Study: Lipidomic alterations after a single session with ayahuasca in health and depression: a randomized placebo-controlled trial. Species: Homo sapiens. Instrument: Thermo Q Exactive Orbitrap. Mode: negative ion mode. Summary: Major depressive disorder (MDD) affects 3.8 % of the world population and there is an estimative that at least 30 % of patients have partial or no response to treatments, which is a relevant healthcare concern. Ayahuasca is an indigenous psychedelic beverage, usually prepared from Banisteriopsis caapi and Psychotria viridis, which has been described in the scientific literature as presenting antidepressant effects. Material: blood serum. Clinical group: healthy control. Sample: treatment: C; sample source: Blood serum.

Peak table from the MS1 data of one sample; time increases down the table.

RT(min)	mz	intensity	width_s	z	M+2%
3.49	222.9765	1.3e5	19	-	-
3.49	472.9169	1.1e5	4	-	-
3.49	274.9621	9.0e4	29	-	-
3.49	367.8860	8.7e4	18	-	-
3.50	385.9706	1.6e5	85	-	-
3.50	216.9857	1.0e5	18	-	-
3.50	543.2841	9.4e4	13	-	-
3.50	395.9825	8.8e4	12	-	-
3.51	330.8927	2.7e5	51	-	-
3.51	194.9281	1.1e5	34	-	-
3.51	470.8850	1.0e5	12	-	-
3.53	330.9471	1.5e5	57	-	-
3.54	400.9982	2.4e5	27	-	-
3.54	203.9908	1.7e5	49	-	-
3.54	361.2598	1.6e5	6	-	-
3.54	467.3123	1.6e5	4	-	-
3.54	392.8926	9.5e4	31	-	-
3.54	309.0321	8.7e4	20	-	-
3.54	315.9160	8.3e4	23	-	-
3.55	547.8628	9.9e4	76	-	-
3.56	287.9115	3.5e5	149	-	-
3.59	146.9717	1.2e5	15	-	-
3.59	376.8916	9.5e4	4	-	-
3.60	373.8976	3.1e5	97	-	-
3.60	141.0112	2.4e5	25	-	-
3.60	146.9599	1.0e5	15	-	-
3.60	406.9362	8.8e4	49	-	-
3.61	225.1135	8.1e4	18	-	-
3.62	366.8860	3.0e5	123	-	-
3.63	352.9487	9.0e4	22	-	-
3.65	442.8666	1.7e5	102	-	-
3.65	125.9002	1.5e5	20	-	-
3.65	424.8562	1.2e5	47	-	-
3.65	217.0908	1.0e5	5	-	-
3.65	363.2030	9.2e4	9	-	-
3.66	249.1496	8.1e4	22	-	-
3.67	303.1818	1.6e5	7	-	-
3.67	217.0204	8.2e4	16	-	-
3.67	550.8399	8.0e4	18	-	-
3.69	451.8752	1.2e5	36	-	-
3.69	154.0622	1.1e5	46	-	-
3.70	125.9003	1.7e5	3	-	-
3.70	173.1044	1.3e5	27	-	-
3.70	146.9598	9.4e4	13	-	-
3.71	114.9363	8.4e4	13	-	-
3.73	142.0121	8.1e4	62	-	-
3.75	289.9087	1.6e5	68	-	-
3.77	543.2975	5.1e5	7	1	-
3.77	241.1809	8.9e4	66	-	-
3.80	141.0115	2.2e5	13	-	-
3.80	337.2153	1.1e5	6	-	-
3.80	140.9863	1.1e5	159	-	-
3.81	364.9282	1.1e5	63	-	-
3.82	494.8279	9.8e4	46	-	-
3.83	550.2821	1.3e5	6	-	-
3.84	136.8631	9.4e4	54	-	-
3.86	257.1397	8.9e4	21	-	-
3.87	186.1136	9.4e4	70	-	-
3.88	512.8384	1.1e5	27	-	-
3.91	157.9942	8.2e4	15	-	-
3.92	209.9342	2.1e5	162	-	-
3.92	146.9721	1.2e5	16	-	-
3.92	352.9488	8.2e4	36	-	-
3.94	356.9773	1.1e5	69	-	-
3.94	155.1077	8.1e4	29	-	-
3.96	125.9001	1.1e5	12	-	-
3.97	495.2254	2.6e5	9	-	-
3.97	315.2539	1.2e5	9	-	-
3.97	140.9129	1.0e5	6	-	-
3.97	218.9633	9.4e4	32	-	-
3.98	419.2395	2.1e5	7	1	-
3.98	295.9203	2.0e5	136	-	-
3.98	393.2678	1.8e5	7	-	-
3.98	397.2445	1.8e5	9	-	-
3.98	236.9531	1.7e5	35	-	-
3.98	305.2486	1.6e5	5	-	-
3.98	571.2110	9.8e4	7	-	-
3.98	818.5827	8.0e4	7	-	-
3.99	353.2095	9.7e4	9	-	-
3.99	661.5265	9.1e4	9	-	-
3.99	444.8638	8.4e4	36	-	-
3.99	165.0409	8.0e4	27	-	-
4.00	348.8756	2.2e5	85	-	-
4.00	429.1983	1.8e5	7	-	-
4.00	323.2206	1.0e5	9	-	-
4.00	145.0870	8.2e4	43	-	-
4.02	423.2604	1.1e5	7	-	-
4.02	229.0447	9.8e4	46	-	-
4.02	399.2054	8.2e4	6	-	-
4.02	246.9942	8.1e4	49	-	-
4.03	470.2872	9.4e4	7	-	-
4.04	146.9715	1.1e5	20	-	-
4.04	359.1711	9.0e4	25	-	-
4.04	169.0170	8.1e4	102	-	-
4.05	141.0114	2.7e5	27	-	-
4.05	286.9509	8.9e4	29	-	-
4.07	355.9779	4.4e5	190	-	-
4.07	141.0613	1.3e5	51	-	-
4.07	146.9598	1.1e5	18	-	-
4.08	201.0769	8.0e4	24	-	-
4.10	426.8535	8.5e4	6	-	-
4.12	125.9000	1.0e5	17	-	-
4.12	175.0976	1.0e5	9	-	-
4.14	140.9735	1.1e5	32	-	-
4.15	216.9194	1.2e5	12	-	-
4.15	600.3302	9.5e4	10	-	-
4.16	190.8946	1.3e5	13	-	-
4.20	141.0119	2.3e5	21	-	-
4.21	397.2051	1.1e5	8	-	-
4.21	314.8734	8.3e4	16	-	-
4.24	146.9721	1.2e5	11	-	-
4.24	572.8052	1.1e5	25	-	-
4.24	358.9487	8.8e4	15	-	-
4.26	467.3118	2.6e5	8	-	-
4.27	188.0353	1.4e5	56	-	-
4.29	412.3431	8.2e4	7	-	-
4.30	428.3382	1.4e5	8	-	-
4.30	125.9001	1.1e5	10	-	-
4.31	313.1654	8.1e4	54	-	-
4.32	132.8679	3.1e5	248	-	-
4.32	328.9590	2.6e5	201	-	-
4.34	268.9015	2.7e5	159	-	-
4.34	216.9198	1.0e5	10	-	-
4.35	353.0137	3.4e5	12	-	-
4.35	381.2800	1.5e5	5	-	-
4.35	141.0625	1.1e5	4	-	-
4.35	452.0723	8.3e4	12	-	-
4.35	301.0777	8.3e4	34	-	-
4.36	489.2481	2.8e5	10	-	-
4.36	270.8986	1.4e5	72	-	-
4.36	157.9942	8.4e4	10	-	-
4.37	380.0327	4.2e5	13	1	16
4.37	355.0106	1.7e5	9	-	-
4.37	252.9788	1.4e5	15	-	-
4.38	278.0007	3.1e5	199	-	-
4.38	307.9932	2.8e5	29	-	-
4.38	330.9562	1.3e5	25	-	-
4.38	223.7983	1.0e5	25	-	-
4.38	431.2285	9.6e4	13	-	-
4.40	130.9922	1.5e5	69	-	-
4.40	146.9715	9.7e4	4	-	-
4.41	452.2783	4.4e5	6	-	-
4.41	157.0506	1.1e5	82	-	-
4.41	471.2824	9.9e4	7	-	-
4.41	274.8796	8.7e4	20	-	-
4.42	161.0456	2.5e5	3	-	-
4.42	171.0201	1.3e5	12	-	-
4.42	125.9001	1.0e5	13	-	-
4.42	173.0455	9.7e4	11	-	-
4.42	548.2585	8.2e4	10	-	-
4.43	419.2833	3.1e5	7	1	-
4.43	327.2540	1.4e5	8	-	-
4.43	299.1501	8.6e4	7	-	-
4.44	521.2403	3.1e5	7	1	-
4.44	455.2138	2.8e5	7	-	-
4.44	445.2553	2.7e5	7	-	-
4.44	423.2603	2.3e5	6	-	-
4.44	449.2761	2.1e5	7	-	-
4.44	453.2821	1.3e5	7	-	-
4.44	145.0983	1.2e5	59	-	-
4.44	349.2361	1.0e5	7	-	-
4.44	435.8611	1.0e5	94	-	-
4.44	597.2252	1.0e5	5	-	-
4.44	111.0200	9.6e4	72	-	-
4.44	505.2634	9.5e4	7	-	-
4.44	225.1133	8.3e4	18	-	-
4.44	154.0146	8.2e4	21	-	-
4.44	227.1291	8.0e4	75	-	-
4.46	687.5417	2.2e5	6	1	-
4.46	379.2250	1.5e5	6	-	-
4.46	366.2261	1.3e5	5	-	-
4.46	341.2698	1.3e5	6	-	-
4.46	357.1920	8.5e4	13	-	-
4.48	141.0114	2.7e5	21	-	-
4.49	140.9718	1.3e5	13	-	-
4.52	216.9178	1.3e5	23	-	-
4.53	112.0016	9.4e4	117	-	-
4.53	376.8915	8.2e4	57	-	-
4.56	141.0623	1.4e5	6	-	-
4.56	217.0897	1.1e5	15	-	-
4.56	125.9001	1.0e5	4	-	-
4.59	389.1818	8.7e4	4	-	-
4.62	141.0116	2.5e5	19	-	-
4.62	433.9552	1.0e5	58	-	-
4.62	285.2074	8.5e4	21	-	-
4.63	146.9721	1.2e5	24	-	-
4.64	478.2940	2.4e5	7	1	-
4.64	140.9724	1.3e5	18	-	-
4.67	413.2912	1.9e5	7	-	-
4.68	303.2330	3.1e5	7	1	-
4.68	387.0262	1.4e5	67	-	-
4.69	375.2754	3.0e5	6	-	-
4.69	146.9598	1.1e5	14	-	-
4.70	564.3441	3.3e5	5	-	-
4.73	248.0799	1.2e5	7	-	-
4.73	125.0432	8.3e4	55	-	-
4.74	141.0112	2.5e5	10	-	-
4.77	141.0119	2.7e5	15	-	-
4.77	602.3465	1.4e5	8	-	-
4.77	146.9599	1.1e5	7	-	-
4.77	299.1499	8.3e4	43	-	-
4.78	217.0865	9.2e4	4	-	-
4.78	216.9158	9.1e4	13	-	-
4.78	614.9844	8.8e4	38	-	-
4.79	301.2174	1.7e5	8	-	-
4.79	300.2627	8.7e4	58	-	-
4.79	172.1061	8.2e4	10	-	-
4.79	315.1812	8.0e4	17	-	-
4.84	526.3150	3.2e5	9	1	-
4.84	216.9889	1.3e5	52	-	-
4.84	139.0231	8.0e4	38	-	-
4.88	141.0617	1.4e5	24	-	-
4.88	224.0233	1.1e5	61	-	-
4.88	131.0714	9.1e4	10	-	-
4.89	197.9631	1.6e5	52	-	-
4.90	626.3466	3.3e5	8	1	-
4.90	141.0112	2.7e5	17	-	-
4.90	146.9598	1.2e5	7	-	-
4.90	494.3407	9.9e4	10	-	-
4.90	512.8385	9.4e4	19	-	-
4.92	217.0880	1.2e5	12	-	-
4.92	217.0171	1.2e5	38	-	-
4.92	365.2361	1.0e5	5	-	-
4.94	221.0666	3.5e5	5	-	-
4.94	146.9717	1.3e5	6	-	-
4.94	351.2518	1.1e5	7	-	-
4.94	329.1607	1.0e5	27	-	-
4.95	148.9701	2.4e5	205	-	-
4.95	387.2027	9.5e4	29	-	-
4.96	216.9885	1.3e5	8	-	-
4.97	241.1809	8.7e4	81	-	-
4.99	140.9722	1.4e5	43	-	-
4.99	146.9721	1.3e5	14	-	-
4.99	142.0121	8.8e4	40	-	-
5.01	303.2330	5.0e5	18	-	-
5.01	436.2835	1.3e5	6	-	-
5.01	217.1082	9.1e4	34	-	-
5.01	867.5943	8.2e4	11	-	-
5.05	304.2364	1.3e5	19	-	-
5.05	154.0146	8.7e4	10	-	-
5.06	364.9280	9.5e4	10	-	-
5.07	140.9738	8.1e4	4	-	-
5.09	217.0892	1.2e5	9	-	-
5.09	216.9150	8.5e4	4	-	-
5.10	552.3307	3.4e5	11	1	-
5.12	547.2611	2.4e5	46	-	-
5.12	221.9994	8.7e4	3	-	-
5.12	171.0664	8.2e4	37	-	-
5.14	578.3463	4.4e5	8	1	-
5.14	146.9714	9.7e4	5	-	-
5.16	684.3494	9.2e4	10	-	-
5.18	411.1615	2.0e5	7	-	-
5.21	183.0047	8.3e4	13	-	-
5.22	375.2753	4.7e5	5	1	-
5.22	671.2679	3.0e5	5	1	36
5.22	209.0044	8.7e4	116	-	-
5.23	698.2866	2.7e5	7	-	-
5.23	470.2609	1.0e5	14	-	-
5.23	117.0558	1.0e5	71	-	-
5.25	681.2966	3.2e5	6	1	-
5.25	146.9599	1.1e5	7	-	-
5.25	818.5834	1.0e5	29	-	-
5.26	295.2642	1.9e5	9	-	-
5.27	366.9934	1.7e5	23	-	-
5.27	520.2421	1.2e5	23	-	-
5.28	614.9844	1.1e5	26	-	-
5.28	442.9797	1.0e5	24	-	-
5.30	205.1598	1.2e5	13	-	-
5.31	285.2708	9.0e4	17	-	-
5.32	532.9815	9.6e4	56	-	-
5.33	548.2580	9.4e4	47	-	-
5.33	299.1496	8.9e4	5	-	-
5.35	567.2250	1.1e5	30	-	-
5.35	844.6058	1.0e5	25	-	-
5.36	217.0874	1.3e5	20	-	-
5.37	216.9890	1.2e5	24	-	-
5.37	140.9736	9.2e4	7	-	-
5.37	415.2336	8.7e4	4	-	-
5.38	141.0123	2.3e5	6	-	-
5.38	125.9002	1.2e5	6	-	-
5.39	351.2209	1.5e5	21	-	-
5.41	619.3000	1.6e5	4	-	-
5.41	173.0455	1.1e5	13	-	-
5.42	280.9741	3.4e5	17	-	-
5.42	207.0121	2.0e5	10	-	-
5.42	123.0564	8.4e4	11	-	-
5.43	213.0257	2.2e5	9	-	-
5.43	340.2033	1.7e5	8	-	-
5.43	661.5262	1.5e5	4	-	-
5.43	241.1445	1.4e5	9	-	-
5.43	131.0713	1.3e5	7	-	-
5.43	227.1292	1.3e5	18	-	-
5.43	137.0246	1.2e5	12	-	-
5.43	327.2541	1.1e5	6	-	-
5.43	175.0975	8.8e4	33	-	-
5.44	372.2753	3.9e5	5	-	-
5.44	591.2795	3.2e5	8	1	73
5.44	141.0113	2.8e5	30	-	-
5.44	616.3255	2.3e5	8	-	-
5.44	257.1396	2.2e5	10	-	-
5.44	417.3222	2.2e5	6	-	-
5.44	241.1083	2.0e5	11	-	-
5.44	304.9642	2.0e5	7	-	-
5.44	381.3377	1.9e5	8	-	-
5.44	203.0297	1.7e5	101	-	-
5.44	538.9985	1.7e5	57	-	-
5.44	479.3234	1.6e5	9	-	-
5.44	302.9991	1.6e5	35	-	-
5.44	267.2332	1.6e5	17	-	-
5.44	412.9805	1.5e5	5	-	-
5.44	329.1606	1.5e5	12	-	-
5.44	183.0330	1.4e5	12	-	-
5.44	313.1652	1.3e5	11	-	-
5.44	459.2599	1.2e5	8	-	-
5.44	141.0920	1.2e5	36	-	-
5.44	118.0411	1.2e5	50	-	-
5.44	229.0449	1.1e5	7	-	-
5.44	345.1555	1.1e5	15	-	-
5.44	255.1239	9.6e4	12	-	-
5.45	293.1760	5.0e5	8	-	-
5.45	239.0596	4.8e5	9	-	-
5.45	585.5096	4.3e5	6	1	-
5.45	613.5414	3.3e5	6	-	-
5.45	312.1723	3.0e5	10	-	-
5.45	228.0454	2.3e5	10	-	-
5.45	287.0446	2.0e5	6	-	-
5.45	295.2644	2.0e5	9	-	-
5.45	437.2760	1.7e5	10	-	-
5.45	243.1601	1.6e5	4	-	-
5.45	141.0613	1.6e5	25	-	-
5.45	246.9943	1.6e5	9	-	-
5.45	271.1191	1.6e5	12	-	-
5.45	337.2363	1.5e5	35	-	-
5.45	357.1920	1.5e5	8	-	-
5.45	273.1347	1.5e5	10	-	-
5.45	173.0818	1.5e5	9	-	-
5.45	430.9913	1.4e5	6	-	-
5.45	531.2838	1.4e5	8	-	-
5.45	369.3009	1.3e5	8	-	-
5.45	331.1403	1.3e5	9	-	-
5.45	434.9318	1.2e5	7	-	-
5.45	423.3852	1.2e5	9	-	-
5.45	139.0764	1.2e5	7	-	-
5.45	285.2072	1.1e5	12	-	-
5.45	331.1760	1.1e5	6	-	-
5.45	185.0277	1.1e5	8	-	-
5.45	131.0614	1.0e5	9	-	-
5.47	390.3147	5.1e5	8	-	-
5.47	392.2656	3.8e5	7	-	-
5.47	269.2124	3.3e5	6	-	-
5.47	265.1480	3.0e5	7	-	-
5.47	817.5800	2.8e5	106	-	-
5.47	242.2207	2.7e5	53	-	-
5.47	377.0042	2.5e5	4	-	-
5.47	544.2864	1.9e5	9	-	-
5.47	393.2680	1.7e5	8	-	-
5.47	139.0071	1.7e5	7	-	-
5.47	300.2624	1.5e5	7	-	-
5.47	283.1916	1.5e5	6	-	-
5.47	216.0045	1.5e5	14	-	-
5.47	333.1559	1.5e5	8	-	-
5.47	449.0976	1.4e5	5	-	-
5.47	203.0927	1.3e5	5	-	-
5.47	407.2655	1.3e5	6	-	-
5.47	257.1032	1.2e5	9	-	-
5.47	145.0869	1.2e5	12	-	-
5.47	483.2628	1.1e5	15	-	-
5.47	217.1080	1.1e5	9	-	-
5.47	116.3288	8.2e4	9	-	-
5.48	615.3240	4.3e5	7	-	-
5.48	507.3541	3.3e5	7	-	-
5.48	494.3416	2.3e5	4	-	-
5.48	445.2570	2.2e5	8	-	-
5.48	162.0197	2.1e5	30	-	-
5.48	417.2123	1.9e5	9	-	-
5.48	359.1717	1.8e5	8	-	-
5.48	339.2906	1.6e5	8	-	-
5.48	239.1288	1.6e5	6	-	-
5.48	215.1651	1.6e5	8	-	-
5.48	437.0246	1.4e5	7	-	-
5.48	202.9969	1.4e5	7	-	-
5.48	301.1658	1.3e5	15	-	-
5.48	187.1341	1.1e5	33	-	-
5.49	355.0110	3.8e5	9	-	-
5.49	618.2989	3.3e5	9	1	-
5.49	513.3026	3.2e5	9	-	-
5.49	361.1873	1.1e5	17	-	-
5.50	540.3214	4.0e5	7	1	-
5.50	490.2501	2.3e5	15	-	-
5.50	354.0135	2.1e5	5	-	-
5.50	255.9489	1.5e5	97	-	-
5.50	373.1873	1.4e5	12	-	-
5.50	299.1497	1.3e5	9	-	-
5.50	173.0454	1.3e5	4	-	-
5.50	381.0322	9.3e4	4	-	-
5.50	313.2384	8.2e4	10	-	-
5.51	491.2448	2.9e5	14	-	-
5.51	141.0112	2.4e5	6	-	-
5.51	134.8651	1.9e5	39	-	-
5.51	282.9713	1.7e5	16	-	-
